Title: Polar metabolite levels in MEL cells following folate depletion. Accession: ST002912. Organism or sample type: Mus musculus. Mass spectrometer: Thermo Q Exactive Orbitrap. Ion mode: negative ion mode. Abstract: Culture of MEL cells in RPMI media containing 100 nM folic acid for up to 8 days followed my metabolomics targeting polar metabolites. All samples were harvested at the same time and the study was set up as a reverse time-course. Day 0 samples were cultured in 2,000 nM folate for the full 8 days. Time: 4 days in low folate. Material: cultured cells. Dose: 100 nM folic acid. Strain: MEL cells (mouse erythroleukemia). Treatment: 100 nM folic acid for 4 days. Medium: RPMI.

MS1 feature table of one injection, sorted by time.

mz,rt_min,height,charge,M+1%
100.946,0.06,2.3e5,-,-
107.037,0.28,2.4e4,-,-
310.903,0.30,9.0e4,-,-
254.907,0.30,3.6e4,-,-
125.900,0.35,2.4e4,-,-
381.205,0.43,2.2e4,-,-
142.981,0.45,2.3e4,-,-
96.978,0.50,2.8e5,-,-
232.925,0.55,2.8e5,-,-
94.993,0.55,1.5e5,-,-
310.903,0.55,1.0e5,-,-
125.900,0.58,2.6e4,-,-
96.978,0.88,3.3e5,-,-
275.169,0.92,2.8e4,-,-
232.925,0.95,1.9e5,-,-
292.892,0.95,3.0e4,-,-
96.978,1.00,3.4e5,-,-
116.929,1.07,4.0e5,-,-
125.900,1.25,2.7e4,-,-
96.978,1.27,3.2e5,-,-
232.925,1.27,1.6e5,-,-
132.057,1.27,6.2e4,-,-
148.052,1.27,3.1e4,-,-
275.169,1.30,3.0e4,-,-
94.985,1.37,3.8e4,-,-
310.903,1.42,5.1e4,-,-
95.012,1.42,2.5e4,-,-
179.072,1.42,2.3e4,-,-
95.006,1.50,2.5e4,-,-
170.997,1.55,5.6e4,-,-
771.525,1.57,1.9e5,1,64
580.366,1.57,1.6e5,-,-
579.359,1.57,1.4e5,2,66
769.509,1.57,1.3e5,1,41
388.787,1.57,9.6e4,-,-
566.351,1.57,8.7e4,-,-
592.366,1.57,8.1e4,-,-
96.171,1.57,6.7e4,-,-
836.551,1.59,4.7e5,1,42
857.526,1.59,4.6e5,1,44
465.306,1.59,4.1e5,1,29
810.538,1.59,3.9e5,1,58
911.571,1.59,3.9e5,1,53
859.541,1.59,3.6e5,1,51
791.494,1.59,3.5e5,1,44
881.526,1.59,3.3e5,1,66
463.266,1.59,2.9e5,2,49
416.762,1.59,2.8e5,2,39
403.755,1.59,2.5e5,2,68
843.526,1.59,2.2e5,1,52
817.509,1.59,2.1e5,-,-
719.493,1.59,1.9e5,-,-
415.754,1.59,1.8e5,2,56
390.747,1.59,1.8e5,2,33
417.770,1.59,1.7e5,2,35
404.762,1.59,1.5e5,2,41
448.243,1.59,1.5e5,-,-
402.747,1.59,1.3e5,-,-
797.540,1.59,1.3e5,1,61
593.374,1.59,1.2e5,-,-
845.540,1.59,1.2e5,-,-
391.755,1.59,1.1e5,-,-
856.518,1.59,9.7e4,-,-
830.503,1.59,8.1e4,-,-
880.519,1.59,8.0e4,-,-
831.507,1.59,7.5e4,-,-
871.542,1.59,7.3e4,-,-
847.552,1.59,7.3e4,-,-
743.492,1.59,6.9e4,-,-
91.061,1.59,5.9e4,-,-
805.506,1.59,5.5e4,-,-
462.258,1.62,4.0e5,2,62
784.520,1.62,3.5e5,1,49
758.505,1.62,3.1e5,1,48
945.363,1.62,3.1e5,1,69
449.251,1.62,2.5e5,2,51
907.541,1.62,2.1e5,1,55
461.251,1.62,1.9e5,2,60
379.754,1.62,1.8e5,2,51
480.761,1.62,1.7e5,2,34
392.762,1.62,1.2e5,-,-
365.739,1.62,1.2e5,2,58
378.747,1.62,1.1e5,-,-
855.510,1.62,1.1e5,-,-
717.477,1.62,8.1e4,-,-
780.489,1.62,8.1e4,-,-
501.767,1.62,5.1e4,-,-
473.284,1.62,5.0e4,-,-
83.061,1.62,4.8e4,-,-
98.174,1.62,4.6e4,-,-
732.487,1.64,4.1e5,1,43
786.537,1.64,3.0e5,1,47
816.546,1.64,2.8e5,1,41
870.593,1.64,2.2e5,1,32
892.578,1.64,2.0e5,1,59
273.128,1.64,1.6e5,-,-
488.759,1.64,1.5e5,2,58
534.490,1.64,1.5e5,-,-
894.593,1.64,1.4e5,1,49
307.196,1.64,1.3e5,-,-
854.599,1.64,1.1e5,1,44
828.581,1.64,1.1e5,-,-
826.567,1.64,7.5e4,-,-
297.048,1.64,7.3e4,-,-
833.616,1.64,7.3e4,-,-
508.475,1.64,6.7e4,-,-
425.259,1.64,6.6e4,-,-
474.744,1.64,6.1e4,-,-
98.398,1.64,5.4e4,-,-
735.486,1.64,5.4e4,-,-
790.530,1.67,4.8e5,1,45
367.360,1.67,4.2e5,1,29
842.563,1.67,3.5e5,1,49
339.328,1.67,3.5e5,1,23
868.578,1.67,3.3e5,1,58
736.498,1.67,3.2e5,1,48
806.561,1.67,2.8e5,1,45
340.205,1.67,2.2e5,-,-
840.548,1.67,2.1e5,1,49
720.501,1.67,1.9e5,1,63
724.534,1.67,1.5e5,-,-
689.480,1.67,1.4e5,-,-
393.375,1.67,1.3e5,-,-
716.529,1.67,1.2e5,-,-
804.546,1.67,1.1e5,-,-
688.498,1.67,1.1e5,-,-
311.100,1.67,1.1e5,-,-
363.328,1.67,1.1e5,-,-
671.469,1.67,1.0e5,1,63
314.079,1.67,7.9e4,-,-
448.745,1.67,7.8e4,-,-
663.464,1.67,7.3e4,-,-
381.233,1.67,7.0e4,-,-
873.558,1.67,6.9e4,-,-
351.328,1.67,6.8e4,-,-
166.041,1.67,6.4e4,-,-
421.228,1.67,6.4e4,-,-
852.584,1.67,6.0e4,-,-
395.249,1.67,5.8e4,-,-
395.391,1.67,5.3e4,-,-
90.954,1.67,4.9e4,-,-
778.567,1.69,3.7e5,1,54
313.079,1.69,3.6e5,-,-
722.518,1.69,3.3e5,1,53
804.583,1.69,2.7e5,1,56
309.281,1.69,2.5e5,-,-
866.562,1.69,2.4e5,1,53
329.250,1.69,1.6e5,-,-
742.544,1.69,1.5e5,1,40
830.597,1.69,1.5e5,1,52
778.531,1.69,1.5e5,1,47
337.312,1.69,1.5e5,-,-
750.551,1.69,1.5e5,1,49
832.576,1.69,1.5e5,1,56
645.454,1.69,1.4e5,-,-
673.487,1.69,1.3e5,1,52
698.518,1.69,1.3e5,-,-
337.207,1.69,1.3e5,-,-
307.265,1.69,1.2e5,-,-
509.290,1.69,1.1e5,-,-
700.534,1.69,1.0e5,-,-
351.222,1.69,8.6e4,-,-
91.178,1.69,8.1e4,-,-
353.344,1.69,8.0e4,-,-
445.371,1.69,7.9e4,-,-
349.207,1.69,7.5e4,-,-
297.281,1.69,7.5e4,-,-
88.063,1.69,7.1e4,-,-
802.568,1.69,6.9e4,-,-
700.503,1.69,6.7e4,-,-
874.625,1.69,6.6e4,-,-
562.523,1.69,6.4e4,-,-
571.169,1.69,6.0e4,-,-
88.062,1.69,5.7e4,-,-
295.265,1.69,5.6e4,-,-
726.549,1.69,5.5e4,-,-
91.177,1.69,4.7e4,-,-
327.234,1.71,2.9e5,1,28
536.506,1.71,2.6e5,1,43
832.613,1.71,2.0e5,-,-
714.514,1.71,1.6e5,1,49
305.249,1.71,1.6e5,-,-
415.344,1.71,1.6e5,-,-
417.360,1.71,1.3e5,-,-
279.162,1.71,1.1e5,-,-
483.275,1.71,1.1e5,-,-
763.568,1.71,9.2e4,-,-
618.587,1.71,8.4e4,-,-
699.500,1.71,8.3e4,-,-
239.239,1.71,8.3e4,-,-
353.180,1.71,7.8e4,-,-
323.191,1.71,6.0e4,-,-
814.530,1.71,5.9e4,-,-
829.585,1.71,5.5e4,-,-
303.234,1.74,3.3e5,1,25
388.157,1.74,2.9e5,1,23
644.603,1.74,2.5e5,1,46
279.234,1.74,2.5e5,1,27
301.218,1.74,1.6e5,-,-
435.959,1.74,1.6e5,-,-
